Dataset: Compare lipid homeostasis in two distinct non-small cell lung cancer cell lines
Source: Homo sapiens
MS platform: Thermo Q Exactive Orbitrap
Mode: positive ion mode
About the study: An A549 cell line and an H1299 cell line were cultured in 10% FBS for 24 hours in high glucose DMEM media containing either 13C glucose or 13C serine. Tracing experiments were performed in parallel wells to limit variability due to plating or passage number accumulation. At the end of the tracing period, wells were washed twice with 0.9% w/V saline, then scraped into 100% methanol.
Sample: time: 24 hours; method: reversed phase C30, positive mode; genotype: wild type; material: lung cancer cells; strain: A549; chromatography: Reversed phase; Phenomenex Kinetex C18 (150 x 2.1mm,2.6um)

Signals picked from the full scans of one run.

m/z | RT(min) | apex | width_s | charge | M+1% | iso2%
1007.8639 | 32.14 | 2.3e5 | 20 | - | - | -
786.7086 | 32.15 | 3.3e5 | 82 | - | - | -
723.7088 | 32.16 | 2.4e5 | 10 | - | - | -
557.4452 | 32.16 | 2.0e5 | 17 | - | - | -
565.5372 | 32.18 | 2.4e5 | 31 | - | - | -
1000.8735 | 32.18 | 2.2e5 | 19 | - | - | -
440.3572 | 32.18 | 2.1e5 | 12 | - | - | -
797.7238 | 32.21 | 3.9e5 | 23 | - | - | -
788.7232 | 32.21 | 3.3e5 | 14 | - | - | -
672.6396 | 32.21 | 3.2e5 | 18 | - | - | -
327.0778 | 32.21 | 2.5e5 | 30 | - | - | -
1022.8347 | 32.21 | 2.3e5 | 22 | - | - | -
424.2115 | 32.21 | 2.1e5 | 50 | - | - | -
391.2840 | 32.22 | 1.3e6 | 443 | - | - | -
284.2946 | 32.22 | 3.7e5 | 43 | - | - | -
577.9492 | 32.22 | 3.2e5 | 7 | - | - | -
404.3521 | 32.24 | 2.4e5 | 39 | - | - | -
481.4729 | 32.24 | 2.0e5 | 9 | - | - | -
287.2149 | 32.25 | 4.9e5 | 107 | - | - | -
457.2414 | 32.26 | 2.1e5 | 24 | - | - | -
797.6876 | 32.28 | 3.5e5 | 40 | 1 | 61 | -
817.7217 | 32.28 | 2.8e5 | 53 | - | - | -
1026.9532 | 32.28 | 2.5e5 | 13 | - | - | -
773.7309 | 32.28 | 2.3e5 | 122 | - | - | -
421.2985 | 32.28 | 2.2e5 | 14 | - | - | -
614.4476 | 32.28 | 2.1e5 | 11 | - | - | -
1246.1627 | 32.29 | 2.6e5 | 39 | - | - | -
726.6122 | 32.29 | 2.0e5 | 13 | - | - | -
965.8637 | 32.32 | 6.6e5 | 27 | - | - | -
363.2527 | 32.32 | 4.4e5 | 130 | - | - | -
401.3524 | 32.32 | 4.1e5 | 69 | - | - | -
791.7348 | 32.32 | 2.7e5 | 10 | - | - | -
851.6206 | 32.32 | 2.3e5 | 20 | - | - | -
732.5464 | 32.32 | 2.2e5 | 5 | - | - | -
715.6338 | 32.32 | 2.2e5 | 4 | - | - | -
400.3207 | 32.33 | 9.1e5 | 580 | - | - | -
788.6098 | 32.33 | 6.6e5 | 14 | - | - | -
235.0672 | 32.33 | 3.1e5 | 25 | - | - | -
812.7061 | 32.33 | 2.3e5 | 12 | - | - | -
452.2431 | 32.33 | 2.2e5 | 31 | - | - | -
801.7265 | 32.35 | 3.2e5 | 12 | - | - | -
816.7183 | 32.36 | 3.9e5 | 34 | - | - | -
937.6954 | 32.36 | 3.6e5 | 56 | - | - | -
616.4628 | 32.36 | 3.1e5 | 101 | - | - | -
694.4960 | 32.36 | 2.7e5 | 14 | - | - | -
680.5794 | 32.36 | 2.0e5 | 38 | - | - | -
919.8809 | 32.38 | 3.1e5 | 9 | - | - | -
1041.9280 | 32.38 | 2.6e5 | 17 | - | - | -
897.6552 | 32.38 | 2.1e5 | 14 | - | - | -
720.5118 | 32.38 | 2.0e5 | 13 | - | - | -
626.5913 | 32.39 | 5.7e5 | 11 | - | - | -
519.9067 | 32.39 | 3.0e5 | 6 | - | - | -
736.5427 | 32.39 | 2.7e5 | 23 | - | - | -
651.6668 | 32.42 | 3.3e5 | 54 | - | - | -
273.0966 | 32.42 | 2.7e5 | 65 | - | - | -
1057.9671 | 32.45 | 2.2e5 | 38 | - | - | -
372.3188 | 32.46 | 3.9e5 | 42 | - | - | -
763.7039 | 32.46 | 2.4e5 | 23 | - | - | -
513.3041 | 32.49 | 8.0e5 | 105 | - | - | -
730.5719 | 32.49 | 4.9e5 | 8 | - | - | -
688.6628 | 32.49 | 4.1e5 | 37 | - | - | -
1056.9645 | 32.49 | 4.0e5 | 89 | - | - | -
210.2045 | 32.49 | 3.1e5 | 52 | - | - | -
772.6925 | 32.49 | 3.0e5 | 38 | - | - | -
466.3796 | 32.49 | 2.6e5 | 24 | - | - | -
251.1851 | 32.49 | 2.4e5 | 12 | - | - | -
606.9699 | 32.49 | 2.3e5 | 17 | - | - | -
365.3024 | 32.49 | 2.2e5 | 48 | - | - | -
329.1592 | 32.50 | 1.1e6 | 477 | - | - | -
740.7003 | 32.50 | 8.4e5 | 32 | - | - | -
420.2961 | 32.50 | 7.0e5 | 325 | - | - | -
786.7445 | 32.50 | 3.0e5 | 247 | - | - | -
525.4701 | 32.50 | 2.8e5 | 31 | - | - | -
427.2090 | 32.50 | 2.2e5 | 30 | - | - | -
726.6115 | 32.50 | 2.0e5 | 14 | - | - | -
962.7354 | 32.52 | 3.2e5 | 15 | - | - | -
1026.9548 | 32.52 | 2.4e5 | 8 | - | - | -
651.6406 | 32.52 | 2.4e5 | 55 | - | - | -
723.7086 | 32.53 | 3.5e5 | 38 | - | - | -
938.6980 | 32.53 | 2.4e5 | 26 | - | - | -
815.7362 | 32.53 | 2.3e5 | 6 | - | - | -
312.2531 | 32.53 | 2.0e5 | 23 | - | - | -
384.2073 | 32.55 | 2.2e5 | 12 | - | - | -
800.7239 | 32.56 | 4.4e5 | 30 | - | - | -
577.4475 | 32.56 | 3.1e5 | 84 | - | - | -
370.3506 | 32.56 | 2.4e5 | 13 | - | - | -
326.2620 | 32.56 | 2.1e5 | 35 | - | - | -
464.3573 | 32.56 | 2.0e5 | 10 | - | - | -
846.6515 | 32.57 | 4.9e5 | 16 | - | - | -
265.2524 | 32.57 | 4.1e5 | 99 | - | - | -
815.7793 | 32.57 | 2.8e5 | 19 | - | - | -
922.7038 | 32.57 | 2.7e5 | 41 | - | - | -
548.9284 | 32.57 | 2.5e5 | 30 | - | - | -
232.0967 | 32.57 | 2.5e5 | 23 | - | - | -
709.6131 | 32.59 | 2.1e5 | 35 | - | - | -
1008.9641 | 32.60 | 2.0e5 | 9 | - | - | -
716.6383 | 32.62 | 2.7e5 | 17 | - | - | -
551.2406 | 32.63 | 2.0e5 | 30 | - | - | -
539.3117 | 32.66 | 2.4e5 | 54 | - | - | -
776.6849 | 32.66 | 2.4e5 | 38 | - | - | -
